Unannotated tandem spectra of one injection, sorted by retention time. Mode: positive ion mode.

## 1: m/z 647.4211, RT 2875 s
479.2344/54, 535.2966/530, 591.3593/999, 647.4221/917

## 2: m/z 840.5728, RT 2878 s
184.1701/148, 266.2217/68, 477.3789/89, 526.6915/94, 547.6771/70,
560.7233/65, 577.7015/70, 584.7088/72, 602.6467/70, 655.8109/999,
682.7324/73, 700.1039/65, 700.9365/66, 708.9613/80, 726.7783/76,
728.8208/172, 752.1355/66, 766.8135/79, 777.8473/134, 780.8711/97,
781.8292/119, 782.8640/260, 795.9473/79, 806.8187/103, 808.7754/125,
822.2010/106, 822.8773/922, 823.8309/136

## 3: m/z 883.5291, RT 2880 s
283.1806/813, 601.7135/381, 623.7470/999, 624.7537/34, 641.7075/82

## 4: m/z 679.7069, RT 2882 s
184.0730/583, 185.0767/102, 340.3569/999

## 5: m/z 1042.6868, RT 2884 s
538.6558/200, 556.6591/999, 557.2760/52, 718.7318/268, 821.7242/66,
880.7863/450, 951.8138/172, 1024.8384/73

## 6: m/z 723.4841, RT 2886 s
103.0398/33, 146.9816/79, 184.0730/999, 185.0765/165, 186.0777/50,
309.2780/114, 340.3573/33, 341.3601/60, 442.8630/35, 476.3096/58,
540.4746/529, 597.8600/35, 664.4648/222

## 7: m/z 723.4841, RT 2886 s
184.2021/228, 185.1453/36, 340.4203/40, 364.3972/62, 390.3225/196,
391.4369/52, 451.3483/30, 476.5434/31, 538.6666/48, 540.7728/59,
609.8785/55, 660.7472/59, 663.6718/70, 664.6493/999, 665.6342/61,
666.6265/33, 677.4561/44, 691.8304/32, 704.7887/113, 705.6932/321,
706.7201/77

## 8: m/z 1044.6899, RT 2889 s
538.6730/89, 539.6722/74, 540.7698/137, 556.6154/602, 557.6959/927,
558.7168/999, 719.0093/130, 719.8376/167, 720.7812/225, 822.6683/30,
880.7375/115, 881.9288/172, 882.8625/702, 883.9182/42, 952.8883/61,
953.9543/74, 1026.9651/205

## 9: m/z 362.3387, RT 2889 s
95.0858/34, 109.1008/26, 123.1171/28, 152.0053/23, 161.1670/18,
166.8833/22, 203.1991/18, 245.8121/20, 262.7364/20, 288.9005/23,
318.0106/17, 341.3586/25, 362.3399/999

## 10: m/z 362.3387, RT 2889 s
123.1633/417, 135.0495/196, 138.1279/207, 143.1027/261, 194.2053/317,
211.8704/275, 217.7817/192, 220.2076/336, 257.3096/282, 262.0776/318,
271.2141/456, 281.3523/187, 298.3064/203, 301.2806/304, 304.3674/241,
305.3094/195, 306.2661/187, 307.2791/492, 309.2529/231, 320.3494/264,
345.3690/999, 353.2474/560, 354.3393/311

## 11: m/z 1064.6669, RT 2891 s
527.3909/31, 902.9371/999, 903.9226/310

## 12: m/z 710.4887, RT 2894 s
479.2340/34, 495.2653/38, 497.2448/164, 535.2965/248, 553.3074/356,
591.3593/682, 609.3693/259, 647.4220/999, 665.4318/88

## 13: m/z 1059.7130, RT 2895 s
242.7721/439, 319.3961/287, 419.4963/246, 458.4223/218, 497.7993/272,
498.4774/539, 500.6022/341, 532.5926/239, 572.8032/260, 601.9095/388,
615.6761/363, 616.3828/332, 624.6068/206, 633.5400/317, 642.1742/202,
689.6349/296, 690.6514/277, 701.3933/250, 735.7214/363, 764.7974/253,
787.6416/320, 837.9028/327, 838.8925/724, 908.0592/410, 940.7958/999,
946.9581/258, 1042.0552/417, 1050.4567/230

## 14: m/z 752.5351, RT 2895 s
184.1173/999, 185.0253/65, 364.4294/35, 389.4310/31, 390.4012/347,
391.4264/40, 568.6965/31, 569.6409/33, 572.8409/41, 611.6837/96,
647.7495/134, 665.5675/243, 691.5481/37, 692.6665/217, 693.6466/151,
694.9419/35, 707.8424/31, 733.8459/34, 734.8469/173, 735.8538/36

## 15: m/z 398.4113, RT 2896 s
97.1010/58, 98.0965/35, 111.1168/33, 242.2866/32, 299.2550/36,
300.3269/49, 312.3625/61, 338.3776/374, 354.3733/105, 356.3886/999,
368.3890/138, 370.3329/33, 380.3884/660

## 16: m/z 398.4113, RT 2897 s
114.0767/129, 256.0594/42, 299.2874/244, 311.7056/63, 317.2905/36,
324.4030/258, 357.3834/82, 363.4111/152, 366.4343/158, 367.6560/112,
371.6888/42, 378.6638/57, 379.6801/76, 381.4138/999, 389.6873/62

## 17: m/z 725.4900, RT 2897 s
184.2153/87, 255.2897/190, 283.3189/49, 309.3397/226, 361.3553/447,
362.3438/174, 364.3328/869, 365.3687/394, 541.6124/81, 553.4261/59,
583.8003/95, 584.7552/52, 593.9949/46, 622.7808/45, 626.7888/59,
638.0196/48, 647.5771/133, 648.6416/106, 649.9442/62, 664.7736/99,
665.6361/999, 666.7096/397, 667.5109/50, 680.0043/50, 680.7244/48,
706.7157/420, 707.7000/523, 708.6565/61

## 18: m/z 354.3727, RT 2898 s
103.1018/999, 175.0938/564, 337.3383/386

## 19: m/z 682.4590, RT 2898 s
184.1691/85, 341.3200/201, 355.3668/201, 429.2223/761, 445.4121/103,
552.7966/625, 559.6378/83, 565.7147/66, 574.6748/82, 596.7145/95,
601.8505/74, 607.9425/98, 608.9254/124, 609.6611/67, 620.0766/67,
620.8137/87, 623.8577/139, 624.7693/119, 625.7523/264, 627.1463/118,
627.8193/70, 638.6653/240, 647.8090/172, 649.8962/72, 651.7268/97,
664.8219/280, 665.8168/999, 666.6392/857

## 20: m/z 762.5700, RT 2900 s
184.1128/184, 575.7544/161, 576.8048/184, 577.6990/999, 578.5475/35,
621.7299/232, 675.7247/79, 702.7382/37, 703.7472/33, 704.8306/55,
744.9033/66

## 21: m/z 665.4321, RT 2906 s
591.5479/126, 609.5262/371, 647.6112/999

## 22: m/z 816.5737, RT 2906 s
184.1247/230, 185.0694/41, 255.2298/36, 490.6703/59, 496.4395/50,
534.1870/46, 575.8503/64, 591.6667/38, 627.8444/42, 631.7727/999,
633.6548/42, 675.7073/71, 681.6262/48, 704.9094/73, 716.9471/45,
725.6653/46, 729.9293/43, 755.8365/45, 756.8608/39, 758.8577/98,
770.5261/63, 771.8906/41, 780.5826/61, 781.6132/35, 783.0013/36,
784.9391/57, 798.9298/579, 799.9183/208

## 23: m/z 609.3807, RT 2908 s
254.3090/33, 341.3837/33, 492.4717/37, 497.5532/39, 507.0157/43,
509.7814/36, 520.8016/36, 531.7157/32, 535.2867/77, 545.6292/90,
546.7891/82, 548.5906/42, 549.7002/146, 550.6591/44, 551.6526/139,
552.6677/196, 553.5386/618, 563.4749/174, 564.7020/90, 573.7088/50,
574.7058/39, 576.6742/37, 577.7025/56, 590.8065/552, 591.7245/999,
592.6329/114, 601.0977/40

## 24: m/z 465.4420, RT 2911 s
99.0953/78, 123.1102/114, 137.1016/52, 138.1748/38, 155.1466/315,
179.2308/59, 228.2584/32, 237.2918/416, 325.3815/70, 349.4015/32,
407.4638/38, 409.4778/999, 410.4826/33, 420.4296/43, 433.6783/156,
448.5078/175

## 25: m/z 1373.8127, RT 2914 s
638.6645/124, 697.7764/126, 726.6935/137, 774.9504/75, 813.3757/159,
845.0876/135, 854.9762/124, 930.0347/171, 985.8289/159, 995.9608/96,
1035.4366/249, 1042.9701/118, 1048.0706/68, 1108.4291/309, 1127.9558/436,
1134.2606/170, 1186.3309/248, 1210.1638/196, 1219.1750/155, 1227.2329/70,
1246.9447/72, 1273.3306/123, 1312.1107/179, 1318.1490/381, 1339.0797/999,
1342.3170/159, 1356.8446/548, 1357.9137/91

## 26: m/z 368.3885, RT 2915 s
196.0284/32, 309.6935/69, 311.8035/58, 327.3376/56, 350.4165/999

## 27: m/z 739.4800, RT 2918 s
184.1629/999, 255.3087/61, 351.4255/75, 377.4474/423, 475.5305/110,
500.5924/91, 533.8221/79, 581.8234/116, 598.6833/198, 599.7009/697,
608.8702/154, 609.7638/99, 627.7578/88, 641.6509/98, 668.6746/71,
677.4894/241, 679.7949/112, 680.7058/354, 681.7200/596, 682.7296/87,
684.7021/135, 694.7733/120, 695.7604/284, 697.6556/141, 721.8574/325,
722.7981/813, 723.8204/199, 732.1084/82

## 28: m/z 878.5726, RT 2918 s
287.1223/125, 296.3517/104, 627.5683/95, 631.0610/115, 679.7255/141,
695.8593/96, 700.8093/132, 706.0754/113, 708.8171/115, 726.2076/112,
728.7931/112, 741.3187/123, 748.6949/145, 785.9359/114, 791.9617/141,
793.9176/600, 810.3990/199, 815.8392/133, 819.0966/318, 821.0322/333,
822.1755/141, 828.6458/106, 832.8524/119, 833.9034/999, 842.9819/155,
845.9580/98, 860.7412/944, 861.9478/256

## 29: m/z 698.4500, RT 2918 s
92.1081/43, 100.1119/41, 133.1443/50, 150.8181/49, 184.0733/186,
192.2346/48, 197.0766/60, 283.2628/59, 311.2636/88, 311.2943/126,
314.3425/185, 331.7960/49, 335.2544/71, 337.2738/497, 362.2459/246,
364.7771/60, 384.4195/999, 385.4230/398, 437.6905/47, 456.6559/49,
489.1803/55, 495.3617/53, 495.4936/57, 514.4562/119, 515.4614/120,
638.4516/188, 639.4532/195, 675.8218/48

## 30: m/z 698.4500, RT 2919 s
362.3297/97, 603.3260/67, 638.7625/88, 639.6610/60, 679.8333/33,
680.9366/156, 681.6517/999, 682.4514/40

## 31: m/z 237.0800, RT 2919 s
116.9679/526, 134.9784/79, 195.0359/999, 237.0829/141

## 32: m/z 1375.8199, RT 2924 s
468.5150/44, 512.7598/45, 516.6884/140, 585.5933/43, 609.7859/57,
640.7917/345, 648.4313/40, 664.7686/43, 691.8409/85, 699.8283/999,
704.9154/55, 705.9439/81, 712.7673/34, 722.7703/44, 755.8740/54,
781.8490/33, 840.0275/38, 1007.8948/53, 1012.9653/60, 1190.9563/54,
1217.3835/55, 1234.1373/73, 1234.7433/33, 1242.4113/48, 1262.5192/69,
1357.4816/84, 1359.2948/73

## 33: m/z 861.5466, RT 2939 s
345.4042/71, 518.6829/93, 519.7527/148, 520.8036/39, 536.8407/69,
537.8746/142, 562.6980/37, 601.8033/999, 603.9813/30, 658.8751/45,
676.8611/57, 687.5980/35, 730.7417/788, 731.3550/67, 749.8811/51,
775.2318/30, 804.0381/37, 829.8727/58, 843.8328/274, 844.8492/77

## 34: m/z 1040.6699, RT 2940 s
518.7171/34, 536.7672/182, 554.7256/85, 698.7865/53, 860.9568/159,
878.8328/42, 927.8638/52, 1022.2002/53, 1022.9786/999, 1024.0618/39

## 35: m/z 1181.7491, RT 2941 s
269.3394/525, 279.2433/259, 465.4126/170, 494.1601/131, 515.3486/399,
559.5643/372, 587.3691/118, 602.6715/999, 730.6520/179, 750.7900/414,
753.9496/335, 795.8330/261, 796.6311/173, 812.0065/449, 840.9446/112,
856.6088/317, 867.8823/689, 890.1263/611, 890.9406/445, 958.1024/338,
1031.6422/426, 1069.2578/272, 1070.0370/546, 1126.2177/510, 1135.1490/872,
1155.3264/253, 1164.3135/500, 1165.4590/178

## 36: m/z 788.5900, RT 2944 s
184.1363/300, 184.8764/36, 601.7565/127, 602.7676/154, 603.7321/999,
604.5513/50, 730.8048/181, 770.8162/59

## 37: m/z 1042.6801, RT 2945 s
519.6998/69, 536.7369/74, 537.7306/136, 538.7927/124, 579.7799/31,
699.2410/30, 862.8901/108, 880.2896/39, 881.0538/48, 929.9918/33,
951.8081/276, 993.9868/53, 1024.8434/999, 1025.7375/73

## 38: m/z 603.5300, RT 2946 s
133.1459/76, 135.1041/161, 136.1403/93, 149.1531/124, 159.1918/110,
161.1636/96, 175.1806/90, 178.1941/185, 189.2327/166, 264.3165/77,
265.3192/300, 313.3801/321, 315.3729/111, 328.3856/80, 340.3890/118,
345.4208/548, 346.4140/999, 347.3929/242, 528.7252/172, 529.7589/127,
545.7487/248, 546.6470/147, 547.5579/188, 566.7775/109, 567.8322/134,
584.7490/160, 585.7438/667, 586.6121/87

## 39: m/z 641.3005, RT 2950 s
516.6921/40, 517.7872/31, 529.5194/88, 538.7203/70, 539.7120/60,
541.6130/34, 580.6978/33, 581.6853/35, 582.7976/33, 583.7681/76,
584.7053/126, 585.6193/999, 595.6860/73, 596.5834/225, 597.9997/34,
622.8042/295, 623.7558/379, 624.7195/52

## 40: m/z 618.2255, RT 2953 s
308.3831/49, 311.8158/74, 399.7166/57, 462.7141/70, 475.5144/84,
478.7322/48, 488.7296/63, 501.7805/71, 503.8360/61, 505.6126/133,
516.6591/79, 520.7776/54, 529.7578/57, 543.8284/61, 544.6232/243,
545.7433/62, 557.9910/77, 558.7584/67, 559.9041/198, 561.7852/205,
562.7174/129, 571.8035/118, 581.7122/52, 585.9553/60, 586.6467/58,
599.7998/778, 600.7134/999, 601.6400/166

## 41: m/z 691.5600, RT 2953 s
184.0731/999, 185.0767/270, 186.0774/127

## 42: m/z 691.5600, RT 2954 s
184.1925/999, 185.1935/311, 186.1404/113, 672.8294/62, 673.8293/146

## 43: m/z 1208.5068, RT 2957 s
434.5066/231, 503.3005/30, 600.6050/118, 611.7845/106, 737.0156/37,
764.7147/122, 804.1368/54, 827.7747/45, 873.0488/161, 884.9781/999,
898.0818/279, 900.0660/148, 981.2919/70, 1047.1354/100, 1054.1526/180,
1077.6030/74, 1112.3086/103, 1117.1333/125, 1122.3712/147, 1134.9672/36,
1147.9681/209, 1151.0795/112, 1164.8053/123, 1184.8159/181, 1190.1514/309,
1191.2999/217

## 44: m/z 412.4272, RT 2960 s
109.1322/231, 123.1457/999, 167.9348/155, 207.0841/134, 218.1685/134,
243.2585/227, 324.7402/537, 328.6878/389, 343.1147/245, 351.7493/209,
353.3591/182, 367.6628/473, 370.6866/144, 371.3092/182, 378.3058/384,
383.7079/127, 384.7638/616, 393.7505/628, 396.2045/474, 400.2187/211

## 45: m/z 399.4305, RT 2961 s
109.1177/48, 199.1251/143, 299.2875/999, 301.3713/35, 368.6738/61

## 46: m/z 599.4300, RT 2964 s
437.6818/36, 454.7101/33, 468.7203/58, 477.5839/56, 482.7799/90,
487.6643/115, 496.7661/62, 497.7198/42, 510.7408/100, 511.9262/43,
524.6468/68, 525.6995/55, 538.8548/75, 539.7917/57, 541.7512/72,
542.7383/144, 543.5699/501, 552.7704/46, 553.7498/57, 554.7520/34,
556.7595/34, 562.8580/102, 563.8416/34, 564.6591/36, 580.7712/999,
581.7709/803, 582.5920/68, 591.4944/33

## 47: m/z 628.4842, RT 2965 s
133.1134/75, 145.0166/112, 149.0925/66, 163.2118/123, 339.4086/479,
347.2425/74, 366.4536/90, 367.8308/77, 414.7265/69, 415.4142/77,
469.6873/68, 483.7599/64, 519.4474/77, 536.8693/67, 541.4700/557,
553.7495/214, 554.8181/125, 567.9676/68, 570.8177/63, 571.9905/132,
572.7842/233, 583.5724/104, 592.8831/76, 593.7373/76, 596.5708/85,
609.8650/423, 610.7584/999, 611.5660/390

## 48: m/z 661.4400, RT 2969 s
493.2502/119, 549.3125/512, 605.3755/999, 661.4380/898

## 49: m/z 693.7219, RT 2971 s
146.9813/63, 184.0731/999, 185.0767/223, 186.0784/131, 189.2069/32,
245.9474/31, 340.3564/54, 341.3596/62, 354.3725/289, 355.3763/330,
425.1523/58, 481.2123/276, 536.7095/32, 537.2757/817, 549.2869/61,
561.0265/31, 593.3405/262

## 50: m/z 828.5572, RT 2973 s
184.1241/302, 185.1243/61, 476.5592/153, 506.7232/55, 547.7240/88,
559.8686/75, 574.5358/133, 578.8320/81, 624.9906/62, 643.9161/211,
687.9163/58, 709.8594/101, 715.9497/75, 716.8367/86, 730.9380/93,
731.7782/69, 743.8531/83, 748.6954/66, 752.8127/77, 754.6085/148,
768.8014/478, 769.5779/69, 770.8303/117, 795.0073/181, 796.9623/62,
810.0240/69, 810.8735/999, 811.8417/218

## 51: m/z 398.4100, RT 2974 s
298.3092/48, 307.7503/41, 354.3762/70, 369.3538/31, 370.4038/999,
380.3884/472

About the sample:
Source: Homo sapiens
Acquired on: LTQ Orbitrap Velos
Study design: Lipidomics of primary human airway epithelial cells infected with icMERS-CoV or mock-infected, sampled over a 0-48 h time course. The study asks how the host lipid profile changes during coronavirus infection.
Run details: treatment: mock infection; material: primary human airway epithelial cells; method: lipidomics LC-MS/MS positive mode, HSS T3 column, LTQ Orbitrap Velos; time: 36 h
Title: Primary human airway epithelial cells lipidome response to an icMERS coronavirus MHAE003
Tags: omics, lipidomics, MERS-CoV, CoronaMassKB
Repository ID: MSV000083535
